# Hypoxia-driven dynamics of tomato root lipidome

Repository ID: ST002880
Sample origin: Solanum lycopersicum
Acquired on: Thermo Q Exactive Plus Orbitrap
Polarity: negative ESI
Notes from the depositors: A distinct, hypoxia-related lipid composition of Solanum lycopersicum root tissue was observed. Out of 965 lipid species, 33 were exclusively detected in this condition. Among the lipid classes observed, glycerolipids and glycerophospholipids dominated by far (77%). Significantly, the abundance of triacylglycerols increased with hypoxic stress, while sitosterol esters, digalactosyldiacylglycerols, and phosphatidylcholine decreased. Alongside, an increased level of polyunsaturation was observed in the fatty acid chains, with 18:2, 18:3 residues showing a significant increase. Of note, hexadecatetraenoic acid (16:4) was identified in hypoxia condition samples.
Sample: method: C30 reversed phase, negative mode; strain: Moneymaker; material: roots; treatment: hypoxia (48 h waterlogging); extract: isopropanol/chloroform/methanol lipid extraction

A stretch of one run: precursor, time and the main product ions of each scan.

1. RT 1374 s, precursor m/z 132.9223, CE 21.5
100.932:87 115.919:999 116.920:45 132.922:187

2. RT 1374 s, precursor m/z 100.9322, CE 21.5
83.929:5 100.932:999

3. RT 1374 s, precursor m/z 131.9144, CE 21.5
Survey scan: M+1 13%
99.924:92 100.932:52 115.919:999

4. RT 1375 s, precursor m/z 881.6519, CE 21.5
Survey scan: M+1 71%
70.573:138 70.577:999 115.317:127 127.861:132 323.626:148 558.324:154 635.315:162

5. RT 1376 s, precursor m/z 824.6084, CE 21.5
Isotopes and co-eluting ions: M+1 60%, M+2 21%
100.932:173 115.919:406 158.974:999

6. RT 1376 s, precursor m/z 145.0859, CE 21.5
69.967:117 83.049:59 99.080:34 99.924:52 100.932:610 101.059:54 101.932:52 115.919:999 116.919:104 116.927:62 145.086:48

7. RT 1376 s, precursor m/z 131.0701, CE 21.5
70.977:349 85.064:171 87.044:438 92.957:61 99.924:447 113.023:67 113.925:999 121.994:57 131.070:440

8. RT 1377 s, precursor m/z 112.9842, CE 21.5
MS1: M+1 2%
68.994:999 112.984:103

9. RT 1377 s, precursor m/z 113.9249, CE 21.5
57.033:18 59.049:17 68.994:732 69.998:668 70.028:15 90.100:15 97.930:117 113.925:999

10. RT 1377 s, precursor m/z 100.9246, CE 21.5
83.930:19 100.925:999

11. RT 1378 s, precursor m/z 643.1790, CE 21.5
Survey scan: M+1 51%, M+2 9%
86.086:32 100.932:210 115.919:495 158.974:999 220.770:26 638.633:42

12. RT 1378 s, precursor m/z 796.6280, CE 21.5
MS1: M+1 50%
68.994:114 71.063:23 71.067:24 112.984:999

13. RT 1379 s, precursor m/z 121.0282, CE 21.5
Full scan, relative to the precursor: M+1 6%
59.179:18 67.536:21 70.273:154 91.431:18 94.028:33 121.028:999

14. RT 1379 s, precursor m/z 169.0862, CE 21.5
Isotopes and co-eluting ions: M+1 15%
71.049:99 97.064:64 123.081:39 125.059:118 125.096:999 142.149:44 169.086:504

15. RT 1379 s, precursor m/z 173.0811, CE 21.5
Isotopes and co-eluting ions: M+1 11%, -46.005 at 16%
59.012:61 59.081:19 71.012:24 85.098:23 99.924:72 111.080:509 115.919:77 116.927:91 127.111:29 129.055:40 129.091:38 129.878:120 131.081:24 131.925:24 155.071:26 173.081:999

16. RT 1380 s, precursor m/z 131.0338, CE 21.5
68.975:999 85.065:101 87.044:301 99.924:284 101.005:42 113.024:41 113.925:611 131.034:167

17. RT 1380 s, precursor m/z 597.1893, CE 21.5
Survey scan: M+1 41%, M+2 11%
100.932:151 112.984:151 115.919:355 158.974:999 572.358:37

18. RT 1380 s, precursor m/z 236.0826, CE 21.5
91.930:198 103.919:226 107.925:83 145.929:143 174.009:267 176.024:907 178.040:999 190.928:131 203.941:101 204.940:90 236.083:360

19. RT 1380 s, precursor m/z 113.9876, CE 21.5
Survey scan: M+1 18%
57.033:26 59.049:21 68.994:999 69.998:850 97.930:162 113.988:168

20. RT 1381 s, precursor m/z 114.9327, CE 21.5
68.994:213 71.012:13 73.047:12 97.930:102 98.023:12 99.924:506 114.933:999

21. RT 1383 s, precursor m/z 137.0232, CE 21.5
70.906:597 70.911:250 93.033:999 109.146:104 137.023:938

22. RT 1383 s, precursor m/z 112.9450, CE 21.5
68.994:999

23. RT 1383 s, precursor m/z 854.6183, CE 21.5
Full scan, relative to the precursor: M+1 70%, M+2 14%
100.932:146 115.919:404 158.974:999 279.232:46

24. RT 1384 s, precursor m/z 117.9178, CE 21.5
99.924:999 100.925:146 101.923:36 117.918:351

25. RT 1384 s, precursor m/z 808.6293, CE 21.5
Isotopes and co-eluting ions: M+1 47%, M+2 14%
68.994:112 112.984:999

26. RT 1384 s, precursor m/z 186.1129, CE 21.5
70.045:226 86.103:24 99.924:27 125.096:659 139.888:30 141.904:36 142.897:133 143.070:23 158.892:187 174.963:19 186.113:999

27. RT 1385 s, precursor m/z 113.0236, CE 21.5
68.994:999

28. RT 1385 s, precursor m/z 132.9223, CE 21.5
100.932:65 115.919:999 116.920:37 132.922:194

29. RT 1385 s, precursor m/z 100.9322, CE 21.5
99.924:351 100.925:419 100.932:999 101.023:8

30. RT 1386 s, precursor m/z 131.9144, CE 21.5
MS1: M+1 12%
70.995:75 99.924:86 100.932:61 115.919:999

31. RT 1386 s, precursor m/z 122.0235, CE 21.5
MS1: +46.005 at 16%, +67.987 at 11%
65.007:54 76.977:47 94.028:315 122.023:999

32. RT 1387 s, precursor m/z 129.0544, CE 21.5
85.028:999 99.924:460 101.023:318 129.055:369

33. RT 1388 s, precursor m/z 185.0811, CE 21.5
71.062:387 77.019:74 119.942:79 123.080:128 125.096:310 138.890:113 140.899:538 141.091:983 156.894:999 185.081:721

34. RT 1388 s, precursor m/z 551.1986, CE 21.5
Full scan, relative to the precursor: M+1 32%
68.994:109 112.984:999 335.104:26 373.084:32

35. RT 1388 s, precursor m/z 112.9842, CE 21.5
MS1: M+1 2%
68.994:999 112.984:105

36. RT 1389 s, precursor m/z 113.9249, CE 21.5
59.049:33 68.905:22 68.994:999 69.998:917 97.930:94 98.961:22 113.925:770

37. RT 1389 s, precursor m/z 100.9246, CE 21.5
57.033:17 100.925:999

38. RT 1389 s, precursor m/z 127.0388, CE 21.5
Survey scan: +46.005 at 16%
75.092:423 83.049:999 88.893:411 127.039:930

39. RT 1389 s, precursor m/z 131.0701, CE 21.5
59.012:151 85.064:389 87.044:999 99.924:451 113.925:974 131.070:534

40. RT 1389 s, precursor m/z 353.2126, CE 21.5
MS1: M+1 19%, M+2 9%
222.186:29 330.086:26 353.212:999

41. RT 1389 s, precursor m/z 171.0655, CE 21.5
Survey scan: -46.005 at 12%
70.996:447 74.058:85 94.033:72 109.065:131 125.096:117 127.075:999 127.112:290 171.066:598

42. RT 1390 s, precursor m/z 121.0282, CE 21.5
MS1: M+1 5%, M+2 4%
70.796:111 76.550:17 94.028:27 103.238:19 121.028:999

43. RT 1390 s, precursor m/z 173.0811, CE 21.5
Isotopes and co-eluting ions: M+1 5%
52.899:23 59.012:61 99.924:85 100.932:28 111.080:480 115.919:99 116.927:104 127.112:36 129.091:53 129.878:42 173.081:999

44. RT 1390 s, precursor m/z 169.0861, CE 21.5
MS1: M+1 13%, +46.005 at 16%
71.049:132 97.064:81 116.865:34 125.059:69 125.096:999 169.086:411

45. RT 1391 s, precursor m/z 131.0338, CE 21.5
56.931:102 85.065:235 87.044:908 99.924:439 113.925:999 131.034:459

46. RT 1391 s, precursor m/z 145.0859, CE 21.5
83.049:76 99.080:30 99.924:65 100.932:386 101.059:84 101.932:41 115.919:999 116.919:124 116.927:45 145.086:71

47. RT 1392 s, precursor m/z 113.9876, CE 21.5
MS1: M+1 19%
57.033:27 59.049:35 68.994:999 69.998:866 70.028:24 97.930:76 113.988:161

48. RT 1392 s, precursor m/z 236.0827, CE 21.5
68.974:999 83.043:35 91.930:156 103.919:117 107.925:56 137.168:40 145.930:77 174.009:160 176.024:461 178.040:712 190.927:45 203.941:56 204.940:43 236.084:125

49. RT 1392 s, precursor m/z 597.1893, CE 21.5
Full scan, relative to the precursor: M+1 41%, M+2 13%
52.998:31 100.932:162 112.984:143 115.919:419 116.155:33 158.974:999 159.906:33 188.217:32 198.824:46 431.781:35

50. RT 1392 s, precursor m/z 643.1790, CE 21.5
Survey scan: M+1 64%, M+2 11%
100.932:226 115.919:568 118.962:45 158.974:999 434.973:55 510.564:51

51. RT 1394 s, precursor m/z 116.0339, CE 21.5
70.045:145 99.924:999 100.924:45

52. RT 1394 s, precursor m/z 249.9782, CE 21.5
71.032:999 103.918:372 204.980:223

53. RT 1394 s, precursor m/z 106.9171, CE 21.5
65.997:502 89.924:469 106.917:999

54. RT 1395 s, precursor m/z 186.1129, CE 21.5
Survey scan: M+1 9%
98.007:25 115.087:24 125.096:630 127.888:29 131.001:25 141.904:32 142.094:28 142.897:148 158.892:202 186.113:999

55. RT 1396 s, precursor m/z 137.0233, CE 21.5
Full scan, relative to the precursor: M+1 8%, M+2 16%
70.963:463 93.033:999 93.044:127 108.020:108 137.023:952

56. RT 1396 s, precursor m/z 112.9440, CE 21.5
68.994:999

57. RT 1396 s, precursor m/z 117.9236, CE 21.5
99.924:636 100.924:90 101.923:15 117.927:999

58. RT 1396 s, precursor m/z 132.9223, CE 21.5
100.932:72 115.919:999 116.919:46 132.922:197

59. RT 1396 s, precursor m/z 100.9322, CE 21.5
57.033:7 100.932:999

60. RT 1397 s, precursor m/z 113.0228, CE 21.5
68.994:999

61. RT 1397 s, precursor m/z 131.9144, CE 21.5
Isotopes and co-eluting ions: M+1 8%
99.924:71 100.932:57 115.919:999

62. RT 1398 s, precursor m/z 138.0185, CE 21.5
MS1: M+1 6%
50.071:18 94.028:23 108.020:85 111.008:31 138.018:999

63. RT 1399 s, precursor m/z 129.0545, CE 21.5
85.028:999 99.924:445 101.023:283 129.054:453

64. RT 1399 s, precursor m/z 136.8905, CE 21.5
93.033:517 93.044:75 136.891:999

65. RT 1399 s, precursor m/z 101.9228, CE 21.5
71.064:150 99.030:26 99.924:999 101.923:601

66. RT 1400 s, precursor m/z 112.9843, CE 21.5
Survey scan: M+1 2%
68.994:999 112.984:99

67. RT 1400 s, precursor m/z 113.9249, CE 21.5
53.036:13 57.033:19 59.049:35 68.994:652 69.998:603 70.028:16 97.930:116 113.925:999

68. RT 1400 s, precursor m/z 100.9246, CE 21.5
99.924:349 100.925:396 100.932:999 101.023:5

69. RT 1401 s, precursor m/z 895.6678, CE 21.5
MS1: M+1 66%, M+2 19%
70.784:472 88.217:421 97.269:999 119.962:441 141.667:482 196.343:471 219.257:781 230.698:542 262.572:416 329.526:475

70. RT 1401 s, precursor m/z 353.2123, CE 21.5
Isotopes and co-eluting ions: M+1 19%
181.965:27 207.046:30 210.752:26 223.216:28 333.007:27 353.213:999

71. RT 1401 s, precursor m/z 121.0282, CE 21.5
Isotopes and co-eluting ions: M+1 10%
86.098:15 94.028:38 121.028:999

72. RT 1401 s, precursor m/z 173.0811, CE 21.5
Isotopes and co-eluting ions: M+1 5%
59.012:50 99.924:131 100.932:29 111.080:607 112.084:34 112.870:27 115.919:95 116.927:142 119.987:24 127.112:41 129.091:59 129.878:96 129.935:30 155.071:31 173.081:999

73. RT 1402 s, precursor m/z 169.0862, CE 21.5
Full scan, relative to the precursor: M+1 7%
55.017:35 71.049:48 75.911:34 97.065:64 125.059:105 125.096:999 169.086:497

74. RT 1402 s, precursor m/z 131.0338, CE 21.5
59.012:88 85.065:229 87.044:419 99.925:289 113.925:999 131.034:273
